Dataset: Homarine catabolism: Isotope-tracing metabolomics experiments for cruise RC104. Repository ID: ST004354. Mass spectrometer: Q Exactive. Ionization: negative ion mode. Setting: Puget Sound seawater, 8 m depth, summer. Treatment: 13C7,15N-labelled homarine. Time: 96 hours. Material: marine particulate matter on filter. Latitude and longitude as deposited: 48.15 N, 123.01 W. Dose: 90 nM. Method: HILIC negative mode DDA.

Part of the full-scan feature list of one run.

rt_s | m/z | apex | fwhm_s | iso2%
540 | 78.905 | 2.7e4 | 11 | -
540 | 235.930 | 2.5e4 | 15 | -
540 | 360.871 | 2.2e4 | 28 | -
540 | 123.698 | 2.2e4 | 37 | -
540 | 171.847 | 1.9e4 | 31 | -
541 | 379.600 | 1.1e5 | 5 | -
541 | 389.668 | 1.0e5 | 42 | -
541 | 371.608 | 9.9e4 | 5 | -
541 | 391.666 | 9.8e4 | 41 | -
541 | 144.920 | 3.6e4 | 16 | -
541 | 90.932 | 3.1e4 | 12 | -
541 | 345.878 | 2.4e4 | 24 | -
541 | 174.977 | 1.9e4 | 9 | -
542 | 131.035 | 7.5e4 | 17 | -
542 | 121.051 | 5.8e4 | 16 | -
542 | 61.002 | 2.7e4 | 35 | -
542 | 343.880 | 2.3e4 | 40 | -
542 | 189.077 | 2.1e4 | 17 | -
542 | 135.055 | 1.9e4 | 15 | -
543 | 61.016 | 9.9e4 | 6 | -
543 | 226.760 | 6.9e4 | 54 | -
543 | 84.008 | 6.5e4 | 75 | -
543 | 356.875 | 4.6e4 | 68 | -
543 | 61.998 | 4.3e4 | 39 | -
543 | 138.906 | 4.0e4 | 47 | -
543 | 141.921 | 4.0e4 | 43 | -
543 | 468.864 | 3.9e4 | 22 | -
543 | 80.902 | 3.8e4 | 24 | -
543 | 80.929 | 3.2e4 | 26 | -
543 | 179.843 | 3.1e4 | 31 | -
543 | 61.004 | 2.2e4 | 27 | -
543 | 80.877 | 2.1e4 | 22 | -
543 | 106.979 | 1.8e4 | 11 | -
544 | 156.004 | 7.8e4 | 36 | -
544 | 159.067 | 4.1e4 | 9 | -
544 | 146.071 | 3.4e4 | 15 | -
544 | 149.046 | 3.0e4 | 9 | -
544 | 119.024 | 2.1e4 | 16 | -
544 | 79.956 | 2.0e4 | 10 | -
544 | 116.024 | 1.9e4 | 12 | -
546 | 307.677 | 6.2e4 | 51 | -
546 | 308.676 | 4.3e4 | 49 | -
546 | 196.897 | 3.4e4 | 32 | -
546 | 63.999 | 3.2e4 | 49 | -
546 | 138.022 | 2.6e4 | 13 | -
546 | 102.987 | 1.6e4 | 26 | -
547 | 88.039 | 5.3e4 | 80 | -
547 | 358.873 | 4.9e4 | 66 | -
547 | 192.975 | 4.4e4 | 27 | -
547 | 103.998 | 4.1e4 | 26 | -
547 | 61.025 | 2.7e4 | 16 | -
547 | 168.049 | 2.2e4 | 25 | -
548 | 93.008 | 3.3e4 | 16 | -
548 | 118.003 | 3.1e4 | 11 | -
548 | 160.051 | 2.3e4 | 14 | -
548 | 235.930 | 1.7e4 | 14 | -
550 | 216.897 | 3.9e4 | 74 | -
550 | 245.763 | 2.5e4 | 26 | -
550 | 211.912 | 2.3e4 | 22 | -
550 | 258.813 | 2.1e4 | 13 | -
550 | 172.976 | 1.8e4 | 8 | -
551 | 61.026 | 3.0e4 | 47 | -
551 | 230.952 | 2.2e4 | 17 | -
551 | 232.950 | 2.0e4 | 23 | -
551 | 212.025 | 1.5e4 | 20 | -
551 | 152.045 | 1.4e4 | 6 | -
552 | 136.908 | 4.3e4 | 38 | -
552 | 93.016 | 2.1e4 | 53 | -
553 | 305.018 | 1.4e4 | 10 | -
555 | 129.018 | 2.7e4 | 35 | -
555 | 96.008 | 2.3e4 | 27 | -
555 | 161.045 | 1.6e4 | 9 | -
555 | 134.046 | 1.5e4 | 6 | -
556 | 211.279 | 6.3e4 | 26 | -
556 | 80.728 | 3.1e4 | 10 | -
556 | 81.104 | 2.7e4 | 21 | -
556 | 101.034 | 1.7e4 | 9 | -
557 | 306.678 | 1.0e5 | 56 | -
557 | 167.851 | 3.2e4 | 35 | -
557 | 90.932 | 2.4e4 | 24 | -
557 | 78.930 | 2.4e4 | 16 | -
557 | 96.983 | 2.1e4 | 40 | -
557 | 295.689 | 1.8e4 | 11 | -
558 | 61.036 | 6.1e4 | 10 | -
558 | 212.132 | 3.7e4 | 10 | -
558 | 113.034 | 1.8e4 | 31 | -
559 | 169.849 | 5.3e4 | 30 | -
559 | 172.976 | 2.8e4 | 20 | -
559 | 221.154 | 2.5e4 | 36 | -
559 | 78.930 | 2.0e4 | 23 | -
559 | 212.123 | 1.9e4 | 20 | -
559 | 215.082 | 1.8e4 | 16 | -
559 | 199.170 | 1.4e4 | 18 | -
561 | 156.942 | 2.0e4 | 20 | -
561 | 78.737 | 1.9e4 | 16 | -
561 | 192.972 | 1.8e4 | 9 | -
561 | 142.962 | 1.7e4 | 7 | -
561 | 191.975 | 1.4e4 | 25 | -
561 | 234.961 | 1.3e4 | 11 | -
562 | 136.050 | 9.8e4 | 5 | -
562 | 302.682 | 9.6e4 | 37 | -
562 | 131.035 | 8.4e4 | 5 | -
562 | 122.035 | 7.8e4 | 5 | -
562 | 110.035 | 7.4e4 | 5 | -
562 | 107.043 | 7.2e4 | 16 | -
562 | 96.910 | 5.2e4 | 5 | -
562 | 66.008 | 4.3e4 | 10 | -
562 | 300.685 | 4.2e4 | 10 | -
562 | 189.077 | 3.7e4 | 8 | -
562 | 146.071 | 3.7e4 | 15 | -
562 | 111.019 | 2.6e4 | 23 | -
562 | 121.039 | 2.6e4 | 22 | -
562 | 118.003 | 2.2e4 | 58 | -
562 | 110.043 | 1.5e4 | 14 | -
562 | 156.938 | 1.4e4 | 10 | -
563 | 153.066 | 4.5e4 | 12 | -
563 | 208.110 | 2.8e4 | 20 | -
563 | 198.955 | 1.6e4 | 7 | -
563 | 160.948 | 1.4e4 | 11 | -
564 | 61.017 | 5.5e4 | 8 | -
564 | 63.991 | 1.9e4 | 9 | -
564 | 80.728 | 1.8e4 | 6 | -
564 | 95.060 | 1.4e4 | 12 | -
566 | 133.984 | 5.6e4 | 40 | -
566 | 194.899 | 2.8e4 | 28 | -
566 | 151.060 | 2.4e4 | 20 | -
567 | 190.974 | 3.3e4 | 25 | -
567 | 176.983 | 1.8e4 | 10 | -
567 | 412.147 | 1.4e4 | 15 | -
568 | 211.279 | 5.0e4 | 11 | -
568 | 194.981 | 4.7e4 | 45 | -
568 | 137.034 | 3.1e4 | 44 | -
568 | 154.035 | 1.9e4 | 15 | -
568 | 94.992 | 1.8e4 | 29 | -
569 | 134.981 | 6.5e4 | 26 | -
569 | 284.267 | 2.9e4 | 47 | -
569 | 165.018 | 2.7e4 | 32 | -
569 | 80.929 | 2.1e4 | 27 | -
569 | 206.952 | 1.7e4 | 9 | -
570 | 80.929 | 2.0e4 | 23 | -
572 | 287.705 | 9.8e4 | 5 | -
572 | 331.655 | 9.0e4 | 5 | -
572 | 329.657 | 8.6e4 | 6 | -
572 | 285.707 | 8.4e4 | 6 | -
572 | 302.025 | 4.6e4 | 9 | -
572 | 283.710 | 4.1e4 | 4 | -
572 | 94.912 | 3.8e4 | 25 | -
572 | 172.046 | 2.9e4 | 13 | -
572 | 345.719 | 2.8e4 | 10 | -
573 | 123.901 | 3.3e4 | 43 | -
573 | 121.028 | 3.2e4 | 72 | -
573 | 282.084 | 2.8e4 | 16 | -
573 | 61.010 | 1.9e4 | 14 | -
573 | 212.026 | 1.6e4 | 12 | -
573 | 134.046 | 1.5e4 | 10 | -
573 | 99.924 | 1.5e4 | 25 | -
574 | 61.017 | 1.1e5 | 14 | -
574 | 241.757 | 1.0e5 | 11 | -
574 | 243.755 | 8.1e4 | 11 | -
574 | 212.017 | 3.4e4 | 38 | -
574 | 158.955 | 1.5e4 | 23 | -
576 | 248.740 | 6.1e4 | 13 | -
576 | 228.069 | 2.0e4 | 37 | -
576 | 138.018 | 1.5e4 | 34 | -
576 | 227.092 | 1.5e4 | 5 | -
576 | 168.049 | 1.4e4 | 22 | -
577 | 252.736 | 8.3e4 | 13 | -
577 | 239.760 | 5.6e4 | 13 | -
577 | 261.729 | 5.0e4 | 13 | -
577 | 260.730 | 4.5e4 | 14 | -
577 | 61.998 | 4.4e4 | 14 | -
577 | 254.734 | 3.0e4 | 19 | -
577 | 61.003 | 3.0e4 | 40 | -
577 | 61.003 | 2.3e4 | 23 | -
577 | 239.140 | 1.8e4 | 32 | -
577 | 472.859 | 1.3e4 | 6 | -
578 | 296.689 | 5.0e4 | 14 | -
578 | 255.735 | 4.6e4 | 14 | -
578 | 180.812 | 4.6e4 | 10 | -
578 | 258.733 | 3.8e4 | 12 | -
578 | 231.934 | 1.6e4 | 19 | -
580 | 176.816 | 9.9e4 | 20 | -
581 | 208.786 | 7.1e4 | 15 | -
581 | 298.687 | 5.5e4 | 13 | -
581 | 138.874 | 3.7e4 | 9 | -
581 | 136.862 | 3.6e4 | 9 | -
581 | 226.879 | 3.1e4 | 16 | -
581 | 262.728 | 2.6e4 | 10 | -
582 | 201.801 | 4.7e4 | 30 | -
582 | 215.781 | 4.1e4 | 25 | -
582 | 211.786 | 4.1e4 | 18 | -
582 | 203.902 | 3.9e4 | 21 | -
582 | 300.008 | 2.7e4 | 23 | -
582 | 115.039 | 2.4e4 | 20 | -
582 | 217.778 | 1.8e4 | 17 | -
582 | 330.885 | 1.6e4 | 16 | -
583 | 204.791 | 1.1e5 | 18 | -
583 | 192.975 | 4.8e4 | 13 | -
583 | 162.840 | 4.1e4 | 25 | -
583 | 228.877 | 4.0e4 | 9 | -
